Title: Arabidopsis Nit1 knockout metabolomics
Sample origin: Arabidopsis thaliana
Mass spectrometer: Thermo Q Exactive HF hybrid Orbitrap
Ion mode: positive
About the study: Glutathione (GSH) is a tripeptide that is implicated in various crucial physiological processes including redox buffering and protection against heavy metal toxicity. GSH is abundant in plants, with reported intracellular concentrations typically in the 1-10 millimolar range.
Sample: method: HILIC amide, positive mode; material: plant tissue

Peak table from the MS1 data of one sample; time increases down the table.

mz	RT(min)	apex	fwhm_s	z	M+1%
275.067	7.63	6.2e6	2	-	-
319.100	7.63	5.4e6	8	1	15
375.153	7.63	5.0e6	3	1	24
213.037	7.63	4.7e6	5	1	26
445.092	7.63	4.6e6	3	1	10
468.004	7.63	4.0e6	6	1	18
344.084	7.63	3.7e6	5	1	8
276.003	7.63	3.5e6	5	-	-
211.069	7.63	3.2e6	3	-	-
170.048	7.63	3.0e6	5	-	-
693.071	7.63	2.9e6	3	1	17
342.176	7.63	2.8e6	5	1	18
240.050	7.63	2.7e6	7	-	-
257.063	7.63	2.3e6	3	-	-
114.037	7.63	2.3e6	6	-	-
347.095	7.63	2.2e6	4	-	-
217.051	7.63	2.0e6	5	-	-
289.090	7.63	1.9e6	4	-	-
446.022	7.63	1.7e6	6	-	-
235.069	7.63	1.5e6	5	-	-
316.083	7.63	1.5e6	4	-	-
130.032	7.63	1.5e6	5	-	-
317.121	7.63	1.3e6	3	-	-
409.170	7.63	1.1e6	3	-	-
333.109	7.63	1.1e6	2	-	-
228.085	7.63	1.0e6	3	-	-
190.071	7.63	9.9e5	5	-	-
268.079	7.63	9.6e5	3	-	-
87.044	7.64	7.1e6	4	-	-
130.086	7.64	5.5e6	3	1	9
286.140	7.64	1.8e6	5	-	-
553.119	7.64	1.3e6	3	-	-
329.118	7.64	1.2e6	3	-	-
330.116	7.64	1.2e6	3	-	-
128.071	7.65	1.4e6	13	-	-
163.060	7.65	1.3e6	6	-	-
423.110	7.65	1.1e6	3	-	-
243.048	7.66	7.0e6	3	1	7
180.087	7.66	7.0e6	5	1	9
212.054	7.66	5.1e6	4	-	-
